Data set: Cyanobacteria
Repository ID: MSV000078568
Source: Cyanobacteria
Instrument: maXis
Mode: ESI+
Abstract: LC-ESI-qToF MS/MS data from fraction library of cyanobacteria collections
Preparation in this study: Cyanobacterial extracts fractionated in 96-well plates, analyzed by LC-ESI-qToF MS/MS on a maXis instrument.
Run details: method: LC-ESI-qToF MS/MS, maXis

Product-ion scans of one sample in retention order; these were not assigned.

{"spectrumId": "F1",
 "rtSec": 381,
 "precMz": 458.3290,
 "msms": {"226.9601": 0.068,"262.1202": 0.059,"262.1761": 0.106,"290.1693": 0.050,"291.1693": 0.054,"292.1619": 0.065,"301.1778": 0.059,"370.8910": 0.063,"409.8819": 0.100,"414.9667": 0.065,"415.2628": 0.056,"453.4450": 0.063,"458.3232": 1.000}}

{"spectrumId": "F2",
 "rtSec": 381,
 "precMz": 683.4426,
 "msms": {"127.0332": 0.049,"171.0575": 0.039,"175.1460": 0.045,"216.0888": 0.046,"240.9130": 0.043,"244.1179": 0.044,"287.1418": 0.041,"347.2060": 0.040,"421.8348": 0.057,"422.8287": 0.040,"434.8721": 0.039,"489.8555": 0.042,"509.0436": 0.037,"549.2346": 0.038,"574.3350": 0.108,"575.3370": 0.067,"597.3418": 0.043,"603.3450": 0.048,"605.9781": 0.044,"635.0095": 0.040,"644.3474": 0.043,"683.4341": 1.000}}

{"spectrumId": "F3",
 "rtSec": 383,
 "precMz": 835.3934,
 "msms": {"158.9621": 0.258,"174.9960": 0.219,"226.9520": 0.264,"241.0924": 0.242,"279.1712": 0.275,"303.1293": 0.258,"370.0629": 0.562,"372.0543": 0.197,"375.2225": 1.000,"376.2184": 0.191,"393.2226": 0.202,"394.2583": 0.236,"506.3320": 0.213,"577.4542": 0.315,"605.3925": 0.584,"606.3881": 0.348,"649.1868": 0.219,"657.7141": 0.197,"661.4097": 0.225,"679.8824": 0.303,"689.9617": 0.287,"694.2520": 0.135,"697.2449": 0.135,"717.2181": 0.202,"725.7291": 0.287,"740.6573": 0.225,"752.9388": 0.225,"758.9748": 0.253,"783.3543": 0.219,"793.4641": 0.258}}

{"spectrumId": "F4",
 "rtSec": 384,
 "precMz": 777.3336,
 "msms": {"347.2000": 0.039,"567.1855": 0.057,"662.2390": 0.260,"663.2430": 0.145,"664.2399": 0.382,"665.2405": 0.184,"666.2458": 0.078,"775.3265": 0.928,"777.3235": 1.000}}

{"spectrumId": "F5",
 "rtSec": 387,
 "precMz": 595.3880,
 "msms": {"156.0691": 1.000,"171.0606": 0.722,"200.0990": 0.778,"206.0466": 0.852,"215.0831": 0.870,"226.9654": 0.852,"264.1376": 0.778,"266.1989": 0.889,"268.9597": 0.685,"287.1548": 0.796,"308.9187": 0.796,"316.7903": 0.759,"347.1683": 0.778,"348.1741": 0.722,"375.2036": 0.685,"444.8100": 0.648,"461.2634": 0.796,"506.0788": 0.926,"506.9657": 0.759,"507.7682": 0.740,"530.8487": 0.666,"538.7193": 0.963,"542.3008": 0.685,"561.7773": 0.833,"592.4426": 0.704}}

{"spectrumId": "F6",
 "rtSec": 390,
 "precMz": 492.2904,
 "msms": {"222.9003": 0.066,"230.9443": 0.076,"262.1767": 0.166,"263.1791": 0.133,"290.1770": 0.155,"357.9204": 0.076,"366.1458": 0.069,"373.1485": 0.095,"432.2325": 0.089,"444.1439": 0.071,"490.3069": 0.076,"492.2848": 1.000}}

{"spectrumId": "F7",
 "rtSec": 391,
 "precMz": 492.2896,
 "msms": {"185.1172": 0.039,"262.1778": 0.049,"263.1235": 0.049,"263.8990": 0.043,"268.8887": 0.036,"279.0548": 0.039,"288.9223": 0.076,"290.1703": 0.107,"290.9353": 0.030,"291.1866": 0.040,"300.7844": 0.029,"301.1470": 0.036,"305.8975": 0.036,"324.7294": 0.031,"351.1823": 0.041,"357.8965": 0.032,"381.2946": 0.064,"419.1683": 0.028,"441.9070": 0.028,"451.3457": 0.028,"470.7859": 0.028,"488.8216": 0.029,"489.3143": 0.028,"490.2657": 0.029,"492.2841": 1.000}}

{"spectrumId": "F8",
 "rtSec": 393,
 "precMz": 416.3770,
 "msms": {"151.1410": 0.416,"155.0666": 0.354,"171.0585": 0.363,"258.8983": 0.407,"271.1585": 0.389,"292.1214": 0.372,"293.1331": 0.381,"297.2155": 0.363,"297.2771": 0.540,"298.2801": 0.319,"319.1636": 0.381,"333.1573": 0.372,"347.1730": 0.310,"349.1934": 0.442,"386.0928": 0.310,"397.2993": 0.327,"397.6605": 0.327,"416.3712": 1.000}}

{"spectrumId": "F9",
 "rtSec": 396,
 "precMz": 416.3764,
 "msms": {"247.0908": 0.380,"271.1716": 0.361,"281.9049": 0.343,"293.1333": 0.778,"297.2834": 1.000,"300.0634": 0.398,"302.8869": 0.343,"334.8534": 0.370,"335.2541": 0.472,"336.2096": 0.352,"348.2959": 0.287,"370.8838": 0.324,"376.0070": 0.361}}

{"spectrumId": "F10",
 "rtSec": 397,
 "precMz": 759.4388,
 "msms": {"137.0721": 0.158,"152.0697": 0.161,"158.9604": 0.188,"226.9507": 0.128,"270.1071": 0.117,"274.1349": 0.248,"288.9254": 0.161,"305.9703": 0.131,"354.1497": 0.128,"361.2180": 0.107,"363.1546": 0.117,"363.2606": 0.138,"383.2262": 0.232,"413.1927": 0.121,"419.1774": 0.114,"420.1890": 0.151,"454.1531": 0.154,"492.8865": 0.134,"549.3057": 0.215,"550.3002": 0.141,"630.4985": 0.138,"641.2490": 0.141,"644.4382": 0.117,"646.3440": 1.000,"646.4558": 0.117,"647.3477": 0.635,"648.3541": 0.151,"649.3315": 0.107,"651.3398": 0.094,"652.2327": 0.117,"660.1813": 0.148,"694.6901": 0.121,"708.6932": 0.124,"714.4857": 0.134,"729.8038": 0.134,"735.5522": 0.121}}

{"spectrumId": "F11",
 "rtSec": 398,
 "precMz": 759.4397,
 "msms": {"121.8602": 0.021,"185.1361": 0.021,"197.1347": 0.021,"268.0962": 0.020,"274.1409": 0.035,"286.0987": 0.037,"288.9121": 0.020,"311.1870": 0.024,"341.1691": 0.019,"361.1738": 0.020,"363.1527": 0.038,"381.1667": 0.024,"383.2334": 0.031,"419.1841": 0.032,"424.3735": 0.023,"513.1884": 0.019,"533.2650": 0.021,"533.3478": 0.027,"538.2471": 0.033,"549.2895": 0.024,"559.8040": 0.020,"578.8518": 0.019,"617.3149": 0.022,"633.3502": 0.029,"646.1732": 0.022,"646.3459": 0.361,"647.3444": 0.152,"648.3507": 0.024,"654.2529": 0.021,"655.7759": 0.025,"659.1187": 0.019,"659.3882": 0.032,"659.5633": 0.023,"686.7347": 0.022,"743.2219": 0.023,"759.4313": 1.000}}

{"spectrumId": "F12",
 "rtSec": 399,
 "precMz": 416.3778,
 "msms": {"177.1034": 0.547,"210.9790": 0.432,"271.1454": 0.411,"283.2612": 1.000,"284.2624": 0.368,"293.1394": 0.453,"329.9075": 0.389,"368.1902": 0.505,"368.9123": 0.537,"370.8760": 0.411,"387.8390": 0.432,"397.1962": 0.421,"403.1486": 0.389}}

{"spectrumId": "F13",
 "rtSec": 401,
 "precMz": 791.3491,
 "msms": {"234.1140": 0.136,"354.0596": 0.061,"385.1776": 0.061,"393.1954": 0.059,"419.1816": 0.057,"433.3375": 0.069,"447.8886": 0.076,"449.1297": 0.051,"484.3248": 0.080,"502.7804": 0.076,"509.7576": 0.074,"582.1982": 0.064,"662.3510": 0.064,"676.2493": 0.346,"677.2641": 0.085,"678.2458": 0.207,"679.2639": 0.071,"680.2479": 0.115,"693.2321": 0.067,"697.9355": 0.062,"698.7770": 0.067,"704.7667": 0.064,"709.7158": 0.062,"724.7847": 0.061,"729.0562": 0.059,"750.7057": 0.074,"782.1171": 0.059,"787.3118": 0.056,"789.3402": 0.488,"789.4610": 0.053,"791.3395": 1.000}}

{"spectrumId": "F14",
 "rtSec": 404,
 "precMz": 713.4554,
 "msms": {"234.1084": 0.096,"245.0146": 0.037,"276.1585": 0.058,"295.1603": 0.022,"347.1913": 0.039,"348.2031": 0.022,"349.2343": 0.026,"371.2269": 0.036,"389.2397": 0.033,"430.1332": 0.022,"468.7844": 0.024,"490.2501": 0.022,"491.2599": 0.033,"501.2886": 0.039,"503.3081": 0.055,"570.4071": 0.026,"599.6213": 0.021,"600.3629": 0.508,"601.3683": 0.134,"602.3698": 0.066,"605.0826": 0.021,"614.3979": 0.021,"615.3287": 0.021,"619.2155": 0.023,"682.0746": 0.025,"711.4387": 0.035,"713.4460": 1.000}}

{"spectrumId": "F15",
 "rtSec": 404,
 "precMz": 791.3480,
 "msms": {"135.0525": 0.055,"232.1316": 0.075,"234.1496": 0.063,"263.1075": 0.051,"288.9257": 0.085,"300.1635": 0.052,"334.1581": 0.051,"352.0632": 0.094,"354.0549": 0.055,"365.1831": 0.051,"467.1374": 0.084,"488.7818": 0.059,"490.2584": 0.075,"536.7455": 0.053,"560.3364": 0.056,"567.7435": 0.063,"568.3334": 0.066,"579.7573": 0.062,"596.3249": 0.061,"598.3450": 0.084,"660.2076": 0.078,"667.0063": 0.055,"676.2554": 0.427,"677.2581": 0.294,"678.2524": 0.609,"679.2532": 0.172,"680.2632": 0.164,"683.7390": 0.066,"695.7301": 0.078,"720.7515": 0.065,"732.8189": 0.058,"756.6849": 0.055,"786.1369": 0.052,"787.2981": 0.053,"789.3414": 1.000,"789.4254": 0.063}}

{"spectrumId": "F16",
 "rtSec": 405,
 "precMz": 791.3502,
 "msms": {"226.9491": 0.035,"234.1060": 0.074,"352.0453": 0.030,"490.2499": 0.034,"676.2546": 0.271,"677.2660": 0.098,"678.2556": 0.290,"679.2549": 0.107,"789.3401": 0.724,"791.3424": 1.000}}

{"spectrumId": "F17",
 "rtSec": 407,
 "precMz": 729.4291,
 "msms": {"183.2075": 0.081,"250.0875": 0.081,"294.9413": 0.069,"405.2372": 0.085,"424.8860": 0.077,"519.3113": 0.075,"554.2185": 0.095,"570.8585": 0.077,"594.7716": 0.123,"613.3671": 0.053,"613.8036": 0.079,"616.3323": 0.249,"617.3405": 0.087,"618.0996": 0.075,"638.7871": 0.073,"721.3442": 0.079,"725.4448": 0.158,"727.4697": 0.109,"729.4209": 1.000}}

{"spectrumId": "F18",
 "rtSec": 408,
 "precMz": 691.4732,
 "msms": {"142.0783": 0.017,"166.1221": 0.037,"167.1235": 0.014,"184.1318": 0.044,"194.1168": 0.083,"195.1189": 0.014,"208.1688": 0.046,"212.1267": 0.057,"213.1287": 0.020,"226.1796": 0.031,"228.1577": 0.123,"229.1562": 0.024,"236.1647": 0.016,"250.1734": 0.020,"297.2126": 0.085,"298.2192": 0.020,"323.2365": 0.017,"325.2125": 0.081,"326.2166": 0.019,"339.2599": 0.018,"343.2209": 0.027,"344.2227": 0.015,"349.2438": 0.013,"367.2589": 0.023,"436.3192": 0.013,"437.2945": 0.034,"438.2934": 0.017,"439.2957": 0.018,"456.3039": 0.094,"456.3577": 0.016,"457.3088": 0.021,"466.2938": 0.013,"481.3213": 0.017,"578.3755": 0.017,"663.4785": 0.022,"691.4641": 1.000}}

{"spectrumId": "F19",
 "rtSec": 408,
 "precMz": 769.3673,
 "msms": {"82.0842": 0.078,"136.9744": 0.056,"142.0878": 0.061,"165.0699": 0.060,"166.1216": 0.105,"184.1323": 0.152,"187.0177": 0.065,"194.1185": 0.181,"195.1195": 0.065,"204.1375": 0.056,"212.1255": 0.230,"213.1364": 0.100,"228.1581": 0.214,"230.1539": 0.059,"266.0482": 0.061,"282.2057": 0.056,"284.0678": 0.077,"297.2166": 0.174,"307.1939": 0.064,"312.0479": 0.097,"325.2092": 0.380,"326.2104": 0.087,"425.1407": 0.056,"430.9138": 0.059,"438.2950": 0.070,"443.1442": 0.086,"445.1562": 0.077,"456.3033": 0.186,"457.3362": 0.059,"514.2278": 0.075,"516.2048": 0.055,"543.1719": 0.065,"630.9591": 0.056,"652.2842": 0.055,"767.3561": 0.553,"769.3583": 1.000}}

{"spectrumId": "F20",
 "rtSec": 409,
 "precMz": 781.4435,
 "msms": {"133.0683": 0.054,"184.1247": 0.049,"190.0292": 0.052,"209.1587": 0.047,"228.1564": 0.052,"243.9378": 0.042,"276.1433": 0.051,"286.0639": 0.045,"364.1607": 0.048,"371.2173": 0.045,"456.3024": 0.054,"462.8477": 0.051,"512.1925": 0.046,"557.2190": 0.048,"560.8547": 0.056,"568.1846": 0.045,"600.3589": 0.158,"601.3622": 0.076,"613.4095": 0.055,"615.8274": 0.045,"623.8002": 0.044,"687.4600": 0.048,"690.7359": 0.045,"691.3376": 0.059,"710.7832": 0.047,"713.4444": 1.000,"714.0610": 0.048,"714.4499": 0.232,"715.4515": 0.151,"763.8192": 0.051,"767.3473": 0.063,"768.3585": 0.072,"768.4136": 0.051,"769.3682": 0.049,"777.3261": 0.044,"778.3253": 0.055}}

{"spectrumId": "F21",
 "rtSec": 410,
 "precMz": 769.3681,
 "msms": {"132.1004": 0.034,"166.1201": 0.071,"184.1309": 0.065,"185.1350": 0.054,"194.1163": 0.276,"195.1206": 0.085,"212.1278": 0.181,"228.1579": 0.345,"229.1581": 0.099,"286.0628": 0.034,"297.2158": 0.275,"298.2219": 0.051,"302.0767": 0.034,"304.0691": 0.064,"325.2119": 0.274,"326.2149": 0.046,"327.2164": 0.037,"331.0744": 0.039,"332.0673": 0.034,"438.2934": 0.071,"443.1574": 0.041,"456.3055": 0.180,"515.1934": 0.037,"559.2219": 0.073,"628.2764": 0.044,"654.2762": 0.048,"739.3750": 0.046,"767.3602": 0.838,"769.3580": 1.000}}

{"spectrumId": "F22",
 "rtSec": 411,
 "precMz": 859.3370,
 "msms": {"404.1486": 0.047,"493.2807": 0.041,"676.2605": 0.205,"678.2501": 0.155,"679.2512": 0.145,"727.7150": 0.046,"789.3385": 0.960,"790.3428": 0.442,"791.3394": 1.000,"791.6381": 0.041,"792.3409": 0.405,"793.3500": 0.132,"856.5438": 0.098,"857.5323": 0.046,"857.5734": 0.053}}

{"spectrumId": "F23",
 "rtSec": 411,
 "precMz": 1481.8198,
 "msms": {"713.4444": 1.000,"714.4497": 0.459,"715.4537": 0.116,"789.3394": 0.340,"790.3428": 0.219,"791.3398": 0.324,"792.3421": 0.134,"793.3478": 0.043}}

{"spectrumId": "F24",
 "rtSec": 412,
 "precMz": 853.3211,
 "msms": {"337.1667": 0.047,"352.0409": 0.054,"362.9237": 0.047,"363.1556": 0.127,"381.1708": 0.097,"384.0465": 0.048,"399.1869": 0.053,"411.1569": 0.048,"464.2149": 0.054,"481.1029": 0.075,"482.1081": 0.044,"486.8786": 0.051,"501.1078": 0.070,"581.1326": 0.054,"619.3032": 0.251,"620.3051": 0.093,"620.9901": 0.048,"630.3496": 0.047,"673.4373": 0.044,"676.2592": 0.137,"676.3224": 0.043,"677.2682": 0.063,"678.2662": 0.049,"695.2265": 0.048,"700.8743": 0.043,"715.7856": 0.045,"771.4732": 0.072,"789.3450": 1.000,"790.3413": 0.533,"791.3370": 0.443,"805.3016": 0.066,"806.2847": 0.095,"806.4517": 0.044,"807.3045": 0.184,"851.3106": 0.193,"853.3086": 0.501}}

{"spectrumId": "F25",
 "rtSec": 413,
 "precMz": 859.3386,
 "msms": {"676.2516": 0.227,"677.2532": 0.065,"678.2540": 0.134,"679.2636": 0.048,"745.2308": 0.046,"789.3370": 0.898,"790.3453": 0.501,"791.3390": 1.000,"792.3450": 0.473,"793.3431": 0.127,"856.5407": 0.041}}

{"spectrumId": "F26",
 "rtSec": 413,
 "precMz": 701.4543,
 "msms": {"220.0843": 0.047,"221.0908": 0.046,"278.1857": 0.058,"289.1828": 0.044,"333.1655": 0.045,"347.1878": 0.039,"373.2512": 0.044,"430.9134": 0.032,"431.9058": 0.050,"492.3115": 0.044,"506.3981": 0.037,"565.6301": 0.044,"566.7762": 0.043,"587.7977": 0.060,"588.3633": 0.601,"589.3651": 0.322,"589.5120": 0.046,"590.3716": 0.033,"591.3867": 0.044,"596.0540": 0.047,"601.4006": 0.028,"617.2556": 0.039,"634.9950": 0.046,"680.8326": 0.045,"698.4501": 0.032,"701.4455": 1.000}}

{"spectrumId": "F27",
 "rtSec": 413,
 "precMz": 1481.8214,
 "msms": {"399.2059": 0.058,"535.2800": 0.065,"708.4872": 0.055,"713.4445": 1.000,"714.0928": 0.049,"714.4461": 0.420,"715.4564": 0.163,"716.4572": 0.062,"717.4199": 0.092,"718.4084": 0.049,"769.3638": 0.059,"789.3408": 0.539,"789.5076": 0.054,"790.3408": 0.224,"790.8817": 0.055,"791.3382": 0.577,"792.3412": 0.428,"793.3481": 0.158,"794.3698": 0.049,"805.3212": 0.047,"942.2708": 0.052,"1018.2698": 0.058,"1052.9523": 0.055,"1083.7291": 0.051,"1279.4868": 0.061,"1293.8369": 0.049,"1432.8579": 0.054}}

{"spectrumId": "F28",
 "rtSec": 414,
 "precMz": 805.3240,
 "msms": {"181.1606": 0.051,"226.9482": 0.060,"256.8976": 0.054,"314.1929": 0.053,"512.7921": 0.050,"548.8204": 0.057,"562.2794": 0.060,"692.2350": 0.307,"693.2265": 0.145,"694.2299": 0.179,"694.9641": 0.051,"695.2323": 0.245,"696.2265": 0.038,"803.5773": 0.050,"805.3163": 1.000}}

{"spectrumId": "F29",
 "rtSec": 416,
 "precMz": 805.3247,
 "msms": {"226.9514": 0.314,"229.1691": 0.307,"250.0779": 0.255,"281.0864": 0.255,"358.8886": 0.285,"407.9018": 0.343,"530.8497": 0.270,"534.8840": 0.255,"674.8676": 0.263,"692.2300": 0.963,"693.2463": 0.255,"694.2216": 1.000,"694.7689": 0.467,"695.2231": 0.555,"698.6880": 0.292,"722.7237": 0.555,"723.8424": 0.387,"725.7822": 0.336,"730.6160": 0.263,"740.2560": 0.380,"757.3849": 0.299,"801.4052": 0.277,"802.3352": 0.314}}

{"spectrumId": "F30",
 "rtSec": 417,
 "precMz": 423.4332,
 "msms": {"152.0402": 0.082,"166.1257": 0.091,"180.0075": 0.086,"197.0489": 0.106,"206.1327": 0.081,"220.9404": 0.068,"243.0555": 0.089,"261.1865": 0.079,"274.9833": 0.092,"285.1218": 0.070,"288.9246": 0.123,"293.0676": 0.070,"321.9804": 0.075,"334.1177": 0.068,"337.1832": 0.075,"344.1531": 0.096,"349.1595": 0.077,"349.1967": 0.086,"354.1984": 0.074,"363.1810": 0.070,"372.1570": 0.070,"381.1610": 0.068,"394.6533": 0.070,"401.1725": 0.132,"403.1537": 0.971,"403.6575": 0.541,"404.1552": 1.000,"404.3480": 0.070,"404.6537": 0.390,"405.1487": 0.171,"405.6578": 0.068,"407.0460": 0.082,"412.1546": 0.074,"412.6627": 0.074,"419.8668": 0.068,"423.4289": 0.185}}

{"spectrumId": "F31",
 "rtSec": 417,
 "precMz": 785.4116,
 "msms": {"234.1093": 0.069,"352.0518": 0.056,"579.2047": 0.068,"676.2574": 1.000,"677.2589": 0.273,"678.2543": 0.208,"689.2838": 0.045}}

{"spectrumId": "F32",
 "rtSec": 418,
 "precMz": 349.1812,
 "msms": {"136.0720": 0.052,"193.1337": 0.063,"212.9928": 0.052,"249.9993": 0.055,"291.0913": 0.091,"301.1847": 0.059,"307.2580": 0.063,"309.1642": 0.057,"325.8923": 0.071,"335.2829": 0.050,"345.2765": 0.048,"349.1762": 1.000}}

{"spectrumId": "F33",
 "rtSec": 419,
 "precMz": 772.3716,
 "msms": {"115.0929": 0.125,"146.9615": 0.088,"158.9645": 0.106,"160.9784": 0.099,"166.1178": 0.113,"184.1349": 0.192,"193.1227": 0.095,"194.1149": 0.229,"195.1221": 0.213,"212.1265": 0.162,"214.9874": 0.095,"226.9485": 0.118,"228.1583": 0.342,"229.1560": 0.143,"245.1857": 0.088,"282.9047": 0.095,"284.0642": 0.090,"286.0525": 0.097,"297.2156": 0.104,"304.0744": 0.134,"314.0513": 0.090,"325.2107": 0.157,"343.2219": 0.106,"438.2906": 0.113,"445.1560": 0.113,"457.3104": 0.192,"501.7726": 0.120,"542.2184": 0.102,"559.2153": 0.125,"562.7081": 0.099,"742.3750": 0.185,"768.0929": 0.095,"768.3647": 0.252,"769.3584": 1.000,"770.3610": 0.684,"770.4397": 0.120}}

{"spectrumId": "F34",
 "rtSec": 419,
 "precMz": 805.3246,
 "msms": {"247.2031": 0.096,"343.1827": 0.088,"345.1914": 0.085,"349.1707": 0.101,"354.0563": 0.083,"370.0099": 0.103,"442.8149": 0.077,"449.9088": 0.114,"483.0382": 0.088,"501.1219": 0.077,"602.4312": 0.096,"626.8605": 0.109,"646.2636": 0.090,"668.8470": 0.112,"670.0109": 0.079,"690.2211": 0.116,"691.2417": 0.330,"692.2338": 0.219,"694.2318": 0.149,"695.2294": 0.092,"700.7045": 0.083,"702.8030": 0.085,"703.3043": 0.088,"708.0152": 0.088,"708.6932": 0.081,"723.7032": 0.112,"803.3121": 0.313,"803.5513": 0.053,"805.3180": 1.000}}

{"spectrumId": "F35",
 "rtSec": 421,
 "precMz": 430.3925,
 "msms": {"155.0638": 0.051,"161.1551": 0.055,"209.0317": 0.052,"220.0241": 0.064,"226.9493": 0.048,"227.9503": 0.057,"269.0123": 0.054,"276.9074": 0.052,"311.2918": 1.000,"312.2973": 0.106,"313.3140": 0.048,"314.3087": 0.064,"315.0148": 0.051,"331.1880": 0.054,"347.0093": 0.076,"384.0066": 0.069,"393.0139": 0.076,"402.2133": 0.051,"403.1479": 0.055,"410.8614": 0.052,"411.1317": 0.052,"411.8989": 0.058,"412.1405": 0.060,"427.2067": 0.063,"428.2769": 0.057,"430.3867": 0.913}}

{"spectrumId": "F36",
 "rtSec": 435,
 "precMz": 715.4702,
 "msms": {"158.9604": 0.133,"234.1161": 0.107,"235.1128": 0.123,"278.1699": 0.192,"347.1914": 0.097,"347.2174": 0.133,"365.2133": 0.104,"392.2611": 0.111,"424.8942": 0.104,"437.1832": 0.085,"447.9082": 0.066,"448.8205": 0.097,"466.1333": 0.083,"509.8751": 0.097,"512.7329": 0.083,"548.8152": 0.104,"551.7333": 0.111,"570.2927": 0.088,"578.8030": 0.062,"599.3578": 0.104,"600.3646": 0.348,"601.3674": 0.126,"602.0750": 0.114,"602.3790": 1.000,"603.3748": 0.306,"604.3797": 0.133,"613.7346": 0.102,"614.4449": 0.090,"634.7892": 0.102,"671.8672": 0.097,"712.4467": 0.062,"713.4449": 0.844}}

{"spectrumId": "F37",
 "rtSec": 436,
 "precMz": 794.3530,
 "msms": {"158.9646": 0.064,"194.1198": 0.045,"234.1072": 0.045,"329.9652": 0.043,"347.1776": 0.041,"354.0529": 0.217,"437.2040": 0.041,"440.7820": 0.049,"467.1311": 0.078,"480.2778": 0.043,"490.2492": 0.041,"491.7960": 0.046,"530.7720": 0.046,"677.2589": 0.114,"678.2491": 0.397,"679.2615": 0.084,"680.2694": 0.063,"696.8904": 0.060,"790.3414": 0.284,"791.3369": 1.000,"791.8949": 0.041,"792.2422": 0.059,"792.3415": 0.617,"794.3494": 0.059}}

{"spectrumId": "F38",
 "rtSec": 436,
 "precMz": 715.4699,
 "msms": {"234.1058": 0.027,"253.1150": 0.013,"279.1687": 0.016,"347.1895": 0.016,"360.2171": 0.014,"365.2043": 0.017,"391.2578": 0.013,"504.3067": 0.018,"586.7891": 0.015,"588.7386": 0.014,"600.3627": 0.048,"601.3625": 0.019,"602.3755": 0.317,"603.3775": 0.104,"604.3810": 0.027,"615.4011": 0.020,"649.3132": 0.013,"667.3449": 0.017,"674.7539": 0.018,"713.4399": 0.078,"715.4600": 1.000}}

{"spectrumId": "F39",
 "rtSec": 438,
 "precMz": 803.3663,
 "msms": {"100.1108": 0.028,"226.9517": 0.035,"234.1104": 0.083,"336.0341": 0.029,"347.1913": 0.041,"352.0617": 0.050,"361.2189": 0.054,"366.0581": 0.048,"368.0791": 0.027,"378.2407": 0.030,"461.1361": 0.028,"466.1288": 0.030,"479.1468": 0.042,"547.3099": 0.033,"577.1862": 0.042,"593.1923": 0.033,"595.2099": 0.053,"658.7861": 0.030,"664.9203": 0.034,"676.2637": 0.110,"676.8288": 0.039,"677.2629": 0.030,"678.2582": 0.101,"679.2576": 0.072,"688.6810": 0.026,"690.2698": 0.395,"691.2633": 0.132,"692.2680": 0.270,"693.2661": 0.097,"695.2308": 0.026,"712.5985": 0.026,"717.2497": 0.034,"720.7240": 0.031,"769.1855": 0.030,"776.3451": 0.028,"803.3555": 1.000}}

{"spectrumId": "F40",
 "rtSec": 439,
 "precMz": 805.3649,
 "msms": {"352.0497": 0.046,"676.2504": 0.068,"677.2589": 0.045,"678.2545": 0.069,"679.2571": 0.048,"690.2685": 0.211,"691.2725": 0.058,"692.2700": 0.263,"693.2733": 0.087,"803.3539": 1.000}}
